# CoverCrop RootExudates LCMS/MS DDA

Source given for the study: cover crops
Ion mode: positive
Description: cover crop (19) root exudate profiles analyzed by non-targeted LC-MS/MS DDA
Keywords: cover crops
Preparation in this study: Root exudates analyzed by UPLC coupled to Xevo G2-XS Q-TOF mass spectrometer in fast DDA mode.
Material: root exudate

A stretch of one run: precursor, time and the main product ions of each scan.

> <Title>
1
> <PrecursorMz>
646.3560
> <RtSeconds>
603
# m/z	Intensität
124.084	2
164.007	6
227.124	2
267.124	2
347.107	2
415.216	3
415.227	3
415.257	2
437.201	2
460.213	3
479.218	2
505.351	63
506.352	10
523.370	5
524.384	3
587.354	2
603.328	100
604.333	31
629.331	2
//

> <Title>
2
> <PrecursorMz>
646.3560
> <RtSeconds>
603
# m/z	Intensität
123.042	2
148.090	6
166.083	2
224.800	2
257.093	5
323.170	2
380.205	3
387.140	3
406.160	2
408.130	2
415.213	3
415.233	8
483.372	3
499.220	3
505.356	77
506.355	20
523.348	4
523.371	12
524.364	8
530.326	7
535.232	2
587.390	3
602.360	3
603.325	100
603.349	26
604.331	34
604.361	7
629.884	3
//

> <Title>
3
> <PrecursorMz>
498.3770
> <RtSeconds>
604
# m/z	Intensität
57.069	8
73.071	7
85.103	6
89.059	100
99.117	7
112.122	6
117.090	5
117.099	9
133.085	99
133.095	18
134.090	6
155.180	7
155.189	6
177.115	33
178.114	5
189.137	4
195.146	4
199.199	7
201.124	6
209.021	5
243.227	9
243.244	10
283.178	14
287.260	5
327.212	5
333.216	4
377.203	21
459.221	5
//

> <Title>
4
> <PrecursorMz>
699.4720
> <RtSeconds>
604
# m/z	Intensität
89.062	3
101.060	100
101.096	3
102.064	10
133.083	4
159.101	7
161.140	4
199.139	3
211.158	4
217.147	9
227.131	3
233.177	4
314.233	3
350.174	3
371.155	7
371.167	20
372.173	17
409.244	3
462.280	4
536.370	3
538.365	4
579.320	3
601.257	4
618.236	4
658.176	3
681.490	8
683.374	5
685.475	3
//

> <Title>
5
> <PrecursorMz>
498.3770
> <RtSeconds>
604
# m/z	Intensität
73.069	4
85.100	14
89.059	95
99.118	6
117.093	5
131.070	3
133.086	100
134.093	5
149.029	3
155.182	18
177.105	6
177.114	16
178.120	5
179.004	4
195.132	5
199.206	14
221.137	5
255.153	3
283.167	3
327.197	5
377.196	7
377.208	13
378.212	7
419.269	3
441.260	3
459.222	3
478.287	3
481.374	7
//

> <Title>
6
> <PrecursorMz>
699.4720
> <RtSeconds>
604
# m/z	Intensität
101.062	100
102.063	5
117.094	6
123.082	2
125.099	2
159.104	4
175.134	4
217.148	4
225.164	3
302.246	5
350.254	4
371.161	14
372.167	7
387.124	3
443.220	6
454.118	3
506.054	2
526.328	2
566.464	7
594.773	2
595.203	2
596.323	2
599.426	3
608.238	6
618.215	3
656.384	2
659.328	2
663.410	3
//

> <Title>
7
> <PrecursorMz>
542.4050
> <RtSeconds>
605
# m/z	Intensität
71.083	4
71.090	3
85.105	5
87.047	4
89.059	77
99.122	4
117.089	7
133.087	100
134.095	4
155.180	11
156.189	3
167.097	4
177.114	24
178.121	5
199.205	9
219.124	4
221.143	6
221.153	5
243.231	13
287.265	4
319.234	4
371.227	8
371.240	5
437.347	3
463.303	23
502.258	5
525.409	8
542.401	4
//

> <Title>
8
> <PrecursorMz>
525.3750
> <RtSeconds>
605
# m/z	Intensität
59.055	17
85.103	38
89.058	69
89.064	22
97.104	17
126.059	16
133.087	100
155.185	30
177.112	32
179.155	22
282.752	15
283.180	15
296.216	18
313.096	14
319.249	24
371.152	23
373.159	28
403.300	14
411.183	14
423.241	23
424.299	21
447.318	18
453.166	13
465.314	20
477.751	29
479.302	30
508.286	23
525.379	20
//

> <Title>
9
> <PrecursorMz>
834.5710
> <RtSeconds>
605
# m/z	Intensität
89.066	6
113.067	3
133.080	5
133.087	23
139.080	2
162.115	2
177.105	3
177.117	9
221.149	4
222.153	5
227.201	100
228.207	31
265.166	4
271.241	2
315.263	2
322.212	2
562.377	3
591.300	3
599.200	3
679.330	4
680.417	2
759.017	4
795.528	2
817.403	2
817.527	6
817.560	39
818.551	11
818.579	6
//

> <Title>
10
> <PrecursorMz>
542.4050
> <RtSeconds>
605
# m/z	Intensität
57.068	4
57.074	6
71.086	2
85.101	9
89.060	48
97.031	2
99.120	3
117.096	5
131.073	2
133.087	100
134.093	5
155.178	4
155.186	3
177.112	22
199.203	3
199.210	3
221.137	4
221.145	5
243.226	10
243.238	18
243.250	4
283.182	8
287.262	3
371.163	3
371.230	11
372.229	3
463.308	20
525.408	5
//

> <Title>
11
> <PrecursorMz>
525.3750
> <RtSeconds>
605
# m/z	Intensität
71.092	22
85.100	49
89.061	100
90.067	15
118.091	13
123.047	12
133.084	80
133.091	34
134.096	18
155.186	13
177.116	33
178.124	12
191.077	14
275.161	26
303.192	11
303.234	13
320.275	21
366.179	13
371.237	12
398.172	16
413.396	13
423.266	21
476.315	15
483.350	15
484.251	17
485.743	17
486.289	14
490.245	16
//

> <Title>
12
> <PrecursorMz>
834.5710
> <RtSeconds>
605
# m/z	Intensität
89.060	6
133.079	3
133.088	5
177.106	2
177.115	3
227.203	100
228.197	5
228.207	5
265.167	5
272.238	2
359.297	2
570.323	3
805.416	3
817.554	15
818.558	6
828.975	2
//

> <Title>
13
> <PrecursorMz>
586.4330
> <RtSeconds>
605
# m/z	Intensität
55.059	6
71.088	7
87.047	4
89.062	85
99.118	6
111.124	4
117.091	14
133.084	90
133.092	100
134.101	8
155.177	4
155.185	5
161.118	4
177.114	48
199.207	15
221.139	15
243.229	28
244.128	7
265.150	5
265.166	6
287.262	15
415.241	7
415.257	8
437.349	8
461.337	4
525.405	6
569.433	16
570.450	6
//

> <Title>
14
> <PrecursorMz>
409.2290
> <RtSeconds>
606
# m/z	Intensität
95.089	18
97.105	29
108.089	27
111.083	13
121.095	11
121.111	14
142.935	44
151.944	18
195.145	18
201.096	9
214.205	13
228.216	26
247.108	19
247.145	9
250.150	18
265.095	14
281.141	11
282.284	11
321.192	12
322.225	10
326.134	12
327.301	12
363.263	10
365.242	11
369.167	78
369.181	100
369.243	25
391.267	17
//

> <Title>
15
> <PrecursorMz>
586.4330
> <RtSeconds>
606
# m/z	Intensität
57.072	5
87.045	5
89.061	79
99.116	6
117.091	17
132.087	5
133.086	100
134.089	10
155.179	9
155.189	7
161.118	5
161.126	5
177.111	58
177.125	7
178.118	7
199.201	9
199.210	9
221.133	8
243.238	4
265.162	4
287.260	18
309.192	7
371.165	4
371.233	5
415.248	7
569.405	5
569.431	16
570.403	4
//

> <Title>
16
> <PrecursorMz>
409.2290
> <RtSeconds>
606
# m/z	Intensität
95.088	8
109.100	9
110.057	7
127.112	7
137.133	7
142.943	10
153.126	8
156.981	11
177.135	19
184.069	9
199.121	21
223.095	7
227.202	13
247.174	7
282.142	19
298.085	8
308.171	16
341.273	12
346.933	7
368.220	13
369.170	100
370.179	16
376.229	9
391.226	11
391.277	22
392.179	9
392.248	8
397.291	7
//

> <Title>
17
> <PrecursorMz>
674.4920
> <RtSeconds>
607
# m/z	Intensität
71.089	11
89.059	76
117.089	22
133.087	100
135.108	12
155.146	13
177.110	89
199.203	11
199.214	28
205.153	8
221.133	10
221.142	16
243.228	26
243.243	22
244.237	11
287.264	16
303.217	14
397.257	9
415.239	9
459.274	15
459.291	9
492.655	10
503.297	9
503.320	14
617.043	11
639.307	11
657.482	46
658.494	11
//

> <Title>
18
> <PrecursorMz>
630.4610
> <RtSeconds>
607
# m/z	Intensität
85.101	9
87.047	8
89.060	85
97.102	10
117.090	8
133.084	100
133.092	45
134.084	6
155.182	28
156.181	9
175.102	14
177.111	29
177.119	36
221.135	9
221.147	7
223.159	12
243.231	42
265.161	9
287.264	28
309.193	20
403.198	8
415.284	8
446.346	6
569.434	7
603.332	8
613.463	37
625.068	7
630.470	23
//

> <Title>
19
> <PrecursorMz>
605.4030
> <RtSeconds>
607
# m/z	Intensität
102.073	80
175.104	63
457.389	75
520.206	66
523.274	100
//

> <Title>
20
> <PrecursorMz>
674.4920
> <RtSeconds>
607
# m/z	Intensität
85.103	10
89.059	50
99.114	9
117.090	13
133.085	100
133.093	51
155.183	12
175.106	9
177.113	13
177.121	14
189.050	13
199.203	14
199.215	23
221.136	14
227.118	14
243.228	40
265.163	19
283.178	15
287.260	30
288.257	11
309.195	9
459.292	10
566.594	9
638.420	9
657.425	9
657.472	41
657.505	15
658.489	14
//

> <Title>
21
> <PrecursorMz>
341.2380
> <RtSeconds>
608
# m/z	Intensität
97.108	13
105.066	16
109.108	10
131.087	16
133.095	13
133.099	28
133.107	59
135.116	15
147.119	14
173.135	100
175.050	21
185.127	14
199.157	17
207.122	11
214.084	15
220.107	14
240.905	21
259.136	11
259.183	11
279.045	17
286.180	9
299.674	15
300.228	15
300.242	27
301.064	16
301.084	45
324.154	22
334.970	15
//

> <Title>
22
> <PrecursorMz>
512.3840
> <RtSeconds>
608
# m/z	Intensität
82.953	26
85.103	17
89.067	36
99.121	22
133.086	100
145.033	18
177.111	21
177.121	44
194.115	23
236.131	17
239.146	29
241.204	17
300.270	28
319.028	20
327.193	18
327.206	27
336.162	41
340.238	18
340.265	29
382.267	28
414.378	20
422.713	32
431.236	36
448.736	42
471.310	19
495.324	29
495.395	24
512.390	21
//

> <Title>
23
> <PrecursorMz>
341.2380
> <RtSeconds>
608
# m/z	Intensität
55.058	6
95.082	7
105.074	11
108.062	8
131.082	25
131.093	6
133.093	11
133.102	59
145.108	7
147.114	14
147.124	13
161.134	11
168.100	6
170.159	5
173.138	100
184.120	6
185.133	13
189.038	5
193.857	5
255.216	8
259.135	5
271.229	11
281.145	7
283.201	6
285.172	7
296.169	9
323.175	5
341.234	8
//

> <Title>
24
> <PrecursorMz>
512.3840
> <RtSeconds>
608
# m/z	Intensität
85.098	27
89.059	86
110.073	24
113.137	21
133.080	35
133.087	100
241.138	34
259.216	21
261.152	23
294.217	39
309.336	30
317.104	30
327.187	32
327.205	22
327.219	40
343.093	49
347.267	24
349.165	22
358.794	26
371.162	29
372.172	30
373.163	37
389.120	79
402.667	21
406.893	23
417.199	42
430.135	30
469.670	26
//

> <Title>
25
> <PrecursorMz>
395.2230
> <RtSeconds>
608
# m/z	Intensität
110.046	78
110.073	88
117.094	57
137.135	39
144.079	39
167.085	66
176.145	55
194.095	33
208.096	37
233.123	37
252.144	33
256.141	49
263.197	34
265.112	37
266.152	51
268.107	45
296.238	100
303.092	78
311.146	37
326.223	33
333.298	36
337.184	49
354.188	49
355.217	67
366.144	33
366.768	58
378.249	75
395.225	69
//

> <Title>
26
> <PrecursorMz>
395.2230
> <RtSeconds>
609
# m/z	Intensität
81.075	35
83.090	55
93.072	37
95.086	77
121.109	70
136.057	35
145.098	72
149.120	42
154.119	52
177.140	35
187.116	35
205.185	40
205.210	100
221.164	50
242.180	37
274.722	42
276.126	42
285.164	45
290.835	35
292.181	47
293.039	38
298.141	60
318.135	40
350.338	35
352.168	37
355.184	87
377.243	58
395.225	97
//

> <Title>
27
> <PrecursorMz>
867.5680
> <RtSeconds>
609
# m/z	Intensität
163.113	1
183.109	1
319.162	2
369.270	2
419.318	1
427.218	1
469.281	2
486.235	1
497.305	1
509.247	1
565.962	1
578.869	1
599.870	1
607.689	1
636.782	1
693.021	1
695.452	1
729.344	1
754.066	1
785.282	1
807.284	1
827.518	1
828.229	1
828.286	1
839.396	1
849.399	1
864.988	1
867.568	100
//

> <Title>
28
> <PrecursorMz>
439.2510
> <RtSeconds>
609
# m/z	Intensität
89.067	43
102.067	61
112.112	61
121.066	47
133.090	44
157.023	30
164.042	38
167.128	39
183.101	37
187.140	48
197.139	28
235.068	30
237.232	35
262.231	43
265.155	32
285.139	30
289.133	33
298.185	32
320.301	33
333.165	100
334.243	38
347.174	28
371.146	28
372.176	39
398.252	35
399.241	33
407.267	30
423.203	29
//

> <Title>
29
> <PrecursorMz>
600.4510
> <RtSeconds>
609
# m/z	Intensität
71.059	16
89.061	16
112.118	24
113.133	26
133.085	100
154.089	17
155.129	18
163.162	17
177.114	86
230.080	15
254.247	13
265.163	24
274.150	11
319.216	21
365.172	13
384.152	15
397.247	15
415.261	65
415.276	24
418.209	13
490.288	17
502.751	13
513.301	13
519.149	12
523.362	24
543.385	22
577.358	29
585.325	14
//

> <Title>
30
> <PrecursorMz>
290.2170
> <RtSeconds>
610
# m/z	Intensität
84.082	30
98.097	24
107.970	42
112.075	24
129.077	100
130.079	23
133.033	30
133.100	31
136.112	23
138.047	61
138.057	30
151.008	39
160.078	24
163.142	26
168.084	64
185.137	32
191.032	30
195.117	37
196.111	25
198.140	37
205.093	24
220.167	26
232.115	44
249.151	26
261.154	31
275.136	25
276.165	27
284.747	25
//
